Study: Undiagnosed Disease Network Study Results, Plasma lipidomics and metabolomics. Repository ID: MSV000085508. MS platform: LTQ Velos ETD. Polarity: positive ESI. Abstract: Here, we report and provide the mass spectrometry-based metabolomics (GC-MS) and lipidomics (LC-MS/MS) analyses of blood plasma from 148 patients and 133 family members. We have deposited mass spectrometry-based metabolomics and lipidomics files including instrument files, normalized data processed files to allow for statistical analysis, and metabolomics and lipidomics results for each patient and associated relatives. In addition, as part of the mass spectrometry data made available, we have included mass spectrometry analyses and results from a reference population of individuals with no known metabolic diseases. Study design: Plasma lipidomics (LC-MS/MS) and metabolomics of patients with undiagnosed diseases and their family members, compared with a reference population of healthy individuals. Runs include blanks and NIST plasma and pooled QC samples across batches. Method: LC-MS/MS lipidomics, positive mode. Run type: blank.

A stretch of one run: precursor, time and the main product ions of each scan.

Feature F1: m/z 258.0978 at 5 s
241.1219, 88; 240.2924, 100; 223.0910, 21; 222.2070, 12; 214.9833, 7
213.2679, 9; 198.1458, 39; 194.9450, 10; 186.1808, 42; 173.0074, 34
164.9249, 13; 159.2091, 16; 149.1733, 14; 139.0685, 7; 128.9233, 16
118.0575, 4

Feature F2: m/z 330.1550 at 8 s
330.1590, 100; 313.1021, 10; 312.1221, 18; 311.2920, 12; 303.1563, 2
295.2304, 4; 289.1674, 11; 288.1447, 5; 287.2039, 2; 273.0771, 7
272.1342, 9; 270.0538, 10; 258.2323, 6; 256.1948, 5; 255.0467, 6
254.0005, 3; 253.0357, 3; 252.0893, 3; 249.0284, 2; 247.9163, 3
245.1756, 7; 244.1762, 2; 228.0804, 3; 226.1124, 2; 221.1977, 3
211.0913, 3; 186.0587, 42; 181.0242, 6; 177.1647, 2; 175.0602, 3
169.0145, 2; 155.0515, 4; 154.1873, 2; 145.0842, 14; 138.9245, 2
124.1111, 2

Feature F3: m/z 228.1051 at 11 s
211.0602, 48; 209.9639, 100; 186.1410, 40; 167.1047, 8; 154.1261, 8
133.1250, 7; 105.0706, 14; 99.0417, 12; 95.0648, 18

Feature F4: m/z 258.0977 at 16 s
249.0325, 35; 241.2084, 100; 239.2828, 20; 230.8093, 55; 223.2229, 14
217.2064, 17; 215.9458, 11; 211.2711, 39; 199.0594, 13; 198.2271, 27
197.1758, 24; 186.0714, 36; 180.1267, 22; 171.0947, 9; 170.1469, 34
155.0464, 28; 154.1479, 23; 152.1946, 23; 148.1309, 5; 144.0068, 45
109.0069, 31; 106.1061, 16; 100.9515, 59

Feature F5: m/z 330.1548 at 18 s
321.7184, 4; 313.2596, 16; 312.2569, 28; 311.2338, 29; 302.6980, 10
295.1406, 8; 294.1473, 10; 289.0984, 21; 287.9060, 2; 287.2249, 10
285.1502, 4; 274.2620, 6; 273.0424, 12; 271.2477, 3; 269.9357, 4
269.3112, 6; 258.1542, 25; 255.2212, 5; 253.9898, 5; 253.0759, 7
248.0549, 25; 244.9617, 10; 242.9669, 4; 215.1799, 14; 211.1079, 8
198.1418, 6; 197.1473, 10; 187.1497, 9; 185.9890, 100; 172.2113, 10
157.0271, 7; 145.1307, 18; 137.1750, 5; 122.1061, 6; 118.1582, 10
80.9935, 3

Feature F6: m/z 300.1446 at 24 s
286.2852, 6; 283.1479, 94; 282.1803, 100; 269.3207, 16; 268.2804, 12
258.1381, 9; 254.1038, 24; 253.1226, 10; 242.0946, 11; 241.1680, 11
237.1808, 13; 228.2309, 13; 168.0090, 17; 135.0436, 6; 131.1140, 9
106.1118, 28

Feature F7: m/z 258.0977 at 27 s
241.1372, 72; 240.2212, 100; 239.1808, 26; 230.1720, 24; 229.1900, 19
226.1677, 12; 221.2189, 9; 216.8415, 18; 216.1075, 13; 211.1912, 5
198.1809, 8; 186.1040, 23; 175.1691, 18; 159.0986, 8; 143.1770, 15
122.1539, 6; 79.0162, 7

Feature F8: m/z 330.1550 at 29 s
313.2717, 28; 312.2886, 48; 311.3592, 22; 295.1423, 16; 288.8175, 21
287.8148, 10; 272.1527, 33; 271.1553, 5; 270.0574, 7; 258.1640, 12
256.1855, 8; 255.1064, 7; 253.9003, 31; 252.0065, 7; 249.1589, 12
248.1045, 22; 245.0370, 20; 234.0643, 7; 233.2529, 11; 220.8959, 6
213.2199, 10; 211.0958, 14; 204.9573, 5; 197.0298, 5; 188.1106, 9
187.2403, 10; 186.1380, 100; 184.8708, 5; 181.1289, 16; 173.0622, 8
167.0572, 5; 145.1488, 43; 141.1486, 5; 135.1083, 6; 117.1194, 6
73.1063, 5

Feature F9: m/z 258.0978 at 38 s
243.2579, 23; 241.2356, 57; 240.1702, 100; 239.1703, 35; 229.2177, 8
226.2615, 22; 223.2311, 14; 217.0156, 23; 215.2427, 19; 213.2715, 4
186.0710, 59; 173.0244, 9; 170.2054, 5; 158.9721, 13; 147.1054, 5
130.0856, 12; 120.0381, 9

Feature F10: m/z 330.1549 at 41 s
313.2974, 43; 312.1817, 41; 311.3303, 40; 302.3709, 8; 288.8560, 21
287.9437, 21; 285.9134, 6; 273.3227, 9; 272.3295, 14; 271.0237, 20
270.0562, 6; 269.2318, 23; 258.0734, 52; 253.8350, 42; 252.0117, 15
248.0339, 14; 244.8762, 22; 243.2224, 7; 242.2680, 7; 217.2094, 11
215.1186, 7; 210.9773, 11; 199.2127, 12; 197.9243, 10; 195.1472, 13
186.0115, 100; 183.0654, 19; 176.2136, 8; 173.0827, 7; 171.1566, 14
169.1691, 8; 157.1321, 8; 139.0826, 8; 137.1177, 11; 134.0731, 6
129.0377, 6

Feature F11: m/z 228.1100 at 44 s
211.1743, 20; 210.2432, 100; 200.1747, 16; 187.0316, 5; 185.1207, 19
184.1063, 8; 170.0347, 6; 164.0988, 9; 124.1293, 12; 97.1145, 10

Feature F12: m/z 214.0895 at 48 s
197.1794, 52; 186.0297, 7; 178.0919, 43; 168.0634, 100; 154.9833, 36
154.0301, 20; 110.8909, 27; 110.0289, 41

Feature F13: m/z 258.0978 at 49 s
241.1638, 93; 240.2301, 100; 239.2945, 43; 234.9065, 9; 226.2204, 11
216.8884, 41; 214.2480, 24; 202.2360, 31; 198.0973, 15; 197.2343, 13
186.1985, 29; 169.1617, 17; 151.9566, 6; 139.0381, 7; 111.0593, 8
104.1202, 8

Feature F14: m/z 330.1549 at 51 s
321.2586, 12; 313.2357, 70; 312.1964, 69; 303.2695, 22; 288.9632, 16
288.3544, 42; 273.2592, 12; 272.0202, 37; 271.0791, 25; 268.1721, 7
267.1223, 8; 265.2567, 8; 258.2246, 41; 256.2498, 16; 254.9633, 12
254.0117, 14; 253.3194, 9; 252.1109, 23; 249.1208, 22; 248.0597, 60
246.9690, 9; 238.2790, 14; 233.9923, 9; 231.1774, 8; 213.1610, 18
211.9611, 10; 211.0135, 14; 201.2470, 17; 197.1955, 13; 186.1047, 100
165.0900, 16; 152.1139, 7; 145.0882, 25; 114.0808, 10; 89.0831, 7
73.0455, 12

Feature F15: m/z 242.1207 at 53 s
224.1804, 100; 223.1724, 54; 214.1907, 8; 212.0369, 8; 210.1743, 21
204.9343, 14; 200.9207, 24; 200.1662, 47; 197.8670, 19; 196.1174, 45
184.0917, 21; 182.1499, 84; 115.1480, 17; 113.1051, 27

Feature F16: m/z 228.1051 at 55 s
210.2566, 49; 199.2378, 7; 193.1529, 100; 186.0404, 63; 182.1432, 69
169.1741, 17; 153.1424, 8

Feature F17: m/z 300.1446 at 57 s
283.1951, 100; 282.2181, 90; 259.1177, 16; 258.0977, 5; 243.2347, 12
242.1349, 9; 241.2739, 10; 240.2590, 27; 237.1144, 8; 208.0184, 11
199.0939, 14; 187.1841, 16; 184.1987, 4; 177.1058, 11; 168.1220, 29
153.9452, 8; 150.1883, 7; 135.1283, 8; 125.0233, 8; 105.1128, 5
97.0550, 8; 93.1266, 4; 81.0289, 5

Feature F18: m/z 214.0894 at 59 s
197.1784, 17; 196.1592, 100; 195.1674, 24; 173.0161, 11; 171.9146, 10
170.1720, 19; 157.9369, 9; 157.1196, 17; 155.1992, 9; 111.1156, 4
88.0493, 19

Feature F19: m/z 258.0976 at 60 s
241.0893, 100; 240.1950, 100; 230.1700, 26; 226.1710, 8; 222.1234, 8
221.1697, 44; 216.9565, 70; 216.0636, 75; 215.2507, 20; 214.0547, 10
200.7818, 16; 200.1131, 17; 197.9665, 65; 186.2176, 43; 184.1076, 11
117.1179, 19; 101.0339, 18; 84.0841, 10

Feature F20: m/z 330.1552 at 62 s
313.3808, 42; 312.7693, 7; 312.1531, 77; 311.2701, 34; 303.0137, 14
295.2709, 6; 293.9960, 13; 293.3389, 11; 288.9818, 15; 288.1687, 15
284.2422, 13; 277.3111, 14; 273.0504, 6; 272.1693, 20; 271.2343, 21
270.0090, 26; 268.3260, 23; 258.1685, 23; 256.1378, 14; 248.1505, 28
244.9975, 19; 233.1216, 13; 215.2628, 12; 213.1777, 11; 208.9731, 33
198.2494, 8; 187.0571, 13; 186.0770, 100; 183.2005, 6; 181.0271, 13
177.2178, 25; 171.1499, 16; 168.9843, 6; 136.9881, 14; 129.0202, 20
111.0732, 8

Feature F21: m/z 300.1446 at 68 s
283.1795, 100; 282.2314, 65; 265.2892, 25; 259.0655, 13; 258.1284, 10
243.2556, 33; 240.0115, 17; 237.1774, 9; 224.1503, 15; 200.0674, 8
197.0361, 11; 190.0429, 11; 169.9299, 13; 169.1895, 10; 136.1191, 30
128.9479, 7; 126.9992, 19; 106.1180, 19

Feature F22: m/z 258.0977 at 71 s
241.9081, 11; 241.2770, 94; 240.2586, 100; 202.1084, 6; 199.0077, 9
198.1740, 38; 197.1040, 8; 186.1216, 17; 168.8608, 3; 149.0881, 4
143.1799, 15; 141.1327, 3; 112.0940, 12; 111.1173, 5; 108.0846, 3
77.0101, 5

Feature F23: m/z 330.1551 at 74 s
313.0763, 45; 312.1291, 80; 295.0862, 12; 294.3203, 12; 289.1500, 19
286.9721, 7; 286.0011, 16; 279.7838, 8; 273.2122, 24; 272.1197, 29
270.7753, 11; 270.0513, 15; 269.1992, 20; 259.1655, 7; 258.2348, 17
256.1296, 19; 254.0290, 19; 252.8910, 7; 252.1264, 13; 249.0630, 8
248.0619, 39; 246.9620, 12; 244.8848, 41; 241.0896, 8; 233.9360, 11
230.1368, 7; 211.0599, 22; 193.2348, 8; 191.1886, 14; 187.1530, 15
185.9512, 100; 169.0836, 15; 145.1285, 17; 139.0358, 9; 137.1055, 13
73.0336, 14

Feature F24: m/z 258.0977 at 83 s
242.0353, 3; 241.1937, 100; 240.1625, 56; 235.0176, 7; 217.1445, 9
215.0866, 8; 214.1946, 7; 201.2237, 7; 199.8369, 9; 199.0543, 22
186.0007, 50; 177.0363, 24; 176.1687, 19; 170.1485, 13; 169.1096, 32
155.0154, 4; 151.0599, 5; 150.0326, 5; 113.0234, 3; 111.0412, 14
81.0045, 6; 58.0006, 5

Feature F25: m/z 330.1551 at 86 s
313.3388, 76; 295.1981, 8; 294.2115, 13; 287.9617, 9; 287.1018, 9
285.9278, 14; 285.0889, 6; 272.2637, 40; 270.9963, 14; 270.0663, 64
269.0125, 11; 267.2127, 17; 266.2647, 7; 259.1769, 19; 258.2810, 9
255.1743, 16; 254.0505, 18; 252.7358, 7; 252.0193, 16; 248.1148, 19
247.2429, 8; 244.9496, 22; 241.2747, 5; 213.2115, 7; 199.2343, 7
197.2403, 9; 187.2105, 28; 186.1378, 100; 169.0861, 11; 145.9793, 5
145.0988, 19; 137.0317, 7; 133.1284, 14; 102.9848, 9; 86.0992, 10
73.0390, 21

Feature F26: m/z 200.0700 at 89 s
183.1427, 26; 181.1146, 2; 174.0028, 3; 159.0709, 76; 154.1083, 6
141.1761, 7; 140.0443, 100; 128.0170, 10; 103.1360, 10; 98.0939, 2

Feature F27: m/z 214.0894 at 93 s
197.1320, 61; 196.2254, 100; 190.9376, 13; 172.9865, 25; 169.0295, 4
168.1852, 68; 166.1511, 10; 157.0234, 20; 156.1920, 14; 155.1293, 21
154.0928, 8; 102.1410, 24; 98.9480, 16

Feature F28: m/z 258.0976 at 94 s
241.2770, 100; 240.3002, 46; 217.1664, 21; 216.1136, 20; 215.2749, 12
213.8850, 19; 212.2176, 52; 211.1140, 12; 201.0877, 5; 198.0429, 43
197.0888, 6; 194.9000, 9; 172.1449, 10; 168.1454, 11; 152.1866, 5
133.1409, 10; 106.1176, 20; 99.0274, 24; 93.1127, 5

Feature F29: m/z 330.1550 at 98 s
315.1723, 8; 313.1864, 87; 312.2733, 46; 302.2149, 11; 289.0219, 47
288.0309, 33; 286.0023, 9; 272.8478, 12; 272.2012, 49; 270.1346, 19
269.2104, 12; 262.1403, 21; 259.0576, 21; 258.0438, 23; 257.1935, 8
254.0513, 11; 252.1379, 24; 249.0275, 18; 248.0151, 9; 244.9715, 16
241.2025, 18; 214.2076, 10; 213.1165, 17; 208.2506, 9; 186.0898, 100
185.1022, 11; 184.1231, 9; 176.1917, 12; 175.1009, 13; 155.1895, 9
149.1934, 8; 146.9958, 10; 137.9589, 14; 135.0480, 11; 103.0698, 9
73.0806, 32

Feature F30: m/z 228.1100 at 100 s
210.1124, 78; 200.1916, 21; 198.2453, 16; 193.2324, 100; 187.0158, 34
186.0279, 68; 181.9941, 12; 170.9950, 19; 169.1825, 36; 168.0411, 66
152.0049, 16; 147.1320, 9; 143.9611, 21; 141.1165, 44
